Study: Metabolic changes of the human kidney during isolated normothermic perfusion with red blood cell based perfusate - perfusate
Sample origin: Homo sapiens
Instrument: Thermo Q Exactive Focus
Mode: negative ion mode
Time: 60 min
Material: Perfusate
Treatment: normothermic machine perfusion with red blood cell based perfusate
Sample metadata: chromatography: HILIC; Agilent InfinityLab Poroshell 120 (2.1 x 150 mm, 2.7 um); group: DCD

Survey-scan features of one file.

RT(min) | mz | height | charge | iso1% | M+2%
12.26 | 537.953 | 4.2e4 | - | - | -
12.26 | 79.957 | 3.9e4 | - | - | -
12.27 | 408.866 | 1.8e5 | - | - | -
12.27 | 342.316 | 8.1e4 | - | - | -
12.27 | 160.968 | 7.3e4 | - | - | -
12.27 | 310.934 | 6.5e4 | - | - | -
12.27 | 177.964 | 4.9e4 | - | - | -
12.27 | 145.050 | 4.4e4 | - | - | -
12.27 | 343.820 | 3.9e4 | - | - | -
12.28 | 386.034 | 6.9e4 | - | - | -
12.28 | 173.281 | 5.5e4 | - | - | -
12.28 | 236.861 | 5.1e4 | - | - | -
12.28 | 501.000 | 7.7e4 | - | - | -
12.28 | 125.900 | 4.3e4 | - | - | -
12.28 | 156.012 | 4.2e4 | - | - | -
12.29 | 139.994 | 9.4e4 | - | - | -
12.29 | 74.033 | 4.9e4 | - | - | -
12.29 | 366.044 | 3.9e4 | - | - | -
12.29 | 311.352 | 3.6e4 | - | - | -
12.29 | 624.777 | 9.3e4 | - | - | -
12.29 | 187.107 | 8.9e4 | - | - | -
12.30 | 212.957 | 1.4e5 | - | - | -
12.30 | 168.050 | 8.7e4 | - | - | -
12.30 | 207.014 | 6.3e4 | - | - | -
12.30 | 662.731 | 5.8e4 | - | - | -
12.30 | 385.057 | 4.2e4 | - | - | -
12.30 | 212.829 | 3.8e4 | - | - | -
12.30 | 149.072 | 8.6e4 | - | - | -
12.31 | 586.821 | 2.3e5 | - | - | -
12.31 | 236.918 | 9.0e4 | - | - | -
12.31 | 90.028 | 6.8e4 | - | - | -
12.31 | 85.999 | 3.7e4 | - | - | -
12.31 | 115.007 | 2.8e5 | - | - | -
12.31 | 289.075 | 1.5e5 | - | - | -
12.31 | 330.881 | 1.5e5 | - | - | -
12.31 | 193.023 | 8.3e4 | - | - | -
12.31 | 546.790 | 7.2e4 | - | - | -
12.31 | 140.011 | 6.4e4 | - | - | -
12.31 | 205.159 | 5.6e4 | - | - | -
12.31 | 411.861 | 4.5e4 | - | - | -
12.31 | 270.061 | 4.4e4 | - | - | -
12.32 | 176.064 | 7.5e4 | - | - | -
12.32 | 450.812 | 6.3e4 | - | - | -
12.32 | 98.967 | 5.9e4 | - | - | -
12.32 | 220.887 | 4.9e4 | - | - | -
12.32 | 122.033 | 4.0e4 | - | - | -
12.32 | 332.871 | 2.4e5 | - | - | -
12.32 | 252.905 | 1.2e5 | - | - | -
12.32 | 530.816 | 1.1e5 | - | - | -
12.32 | 521.980 | 5.6e4 | - | - | -
12.32 | 334.868 | 5.4e4 | - | - | -
12.32 | 144.111 | 4.8e4 | - | - | -
12.32 | 430.847 | 4.5e4 | - | - | -
12.32 | 253.217 | 4.1e4 | - | - | -
12.32 | 269.066 | 3.8e4 | - | - | -
12.33 | 234.894 | 2.3e5 | - | - | -
12.33 | 161.045 | 2.2e5 | - | - | -
12.33 | 278.929 | 1.9e5 | - | - | -
12.33 | 315.041 | 1.9e5 | - | - | -
12.33 | 177.040 | 1.7e5 | - | - | -
12.33 | 205.035 | 1.7e5 | - | - | -
12.33 | 412.856 | 1.3e5 | - | - | -
12.33 | 163.024 | 1.2e5 | - | - | -
12.33 | 149.009 | 1.2e5 | - | - | -
12.33 | 117.019 | 9.3e4 | - | - | -
12.33 | 190.035 | 8.2e4 | - | - | -
12.33 | 76.979 | 7.5e4 | - | - | -
12.33 | 209.030 | 7.3e4 | - | - | -
12.33 | 205.071 | 7.2e4 | - | - | -
12.33 | 247.990 | 7.0e4 | - | - | -
12.33 | 344.319 | 5.9e4 | - | - | -
12.33 | 440.827 | 5.2e4 | - | - | -
12.33 | 193.035 | 4.6e4 | - | - | -
12.33 | 490.869 | 3.6e4 | - | - | -
12.33 | 161.108 | 3.5e4 | - | - | -
12.34 | 133.014 | 2.6e5 | - | - | -
12.34 | 296.894 | 1.4e5 | - | - | -
12.34 | 162.041 | 1.4e5 | - | - | -
12.34 | 466.013 | 1.3e5 | - | - | -
12.34 | 280.899 | 1.1e5 | - | - | -
12.34 | 394.871 | 1.0e5 | - | - | -
12.34 | 157.050 | 9.9e4 | - | - | -
12.34 | 103.003 | 9.1e4 | - | - | -
12.34 | 132.868 | 7.2e4 | - | - | -
12.34 | 334.850 | 6.1e4 | - | - | -
12.34 | 86.975 | 5.2e4 | - | - | -
12.34 | 290.860 | 4.4e4 | - | - | -
12.34 | 143.034 | 3.7e4 | - | - | -
12.34 | 474.895 | 1.3e5 | - | - | -
12.34 | 229.119 | 8.9e4 | - | - | -
12.34 | 646.758 | 8.6e4 | - | - | -
12.34 | 132.030 | 7.6e4 | - | - | -
12.34 | 189.077 | 7.6e4 | - | - | -
12.34 | 274.960 | 6.3e4 | - | - | -
12.34 | 470.796 | 4.2e4 | - | - | -
12.35 | 392.892 | 3.2e5 | - | - | -
12.35 | 434.838 | 7.9e4 | - | - | -
12.35 | 82.003 | 6.3e4 | - | - | -
12.35 | 318.921 | 6.1e4 | - | - | -
12.35 | 178.934 | 5.8e4 | - | - | -
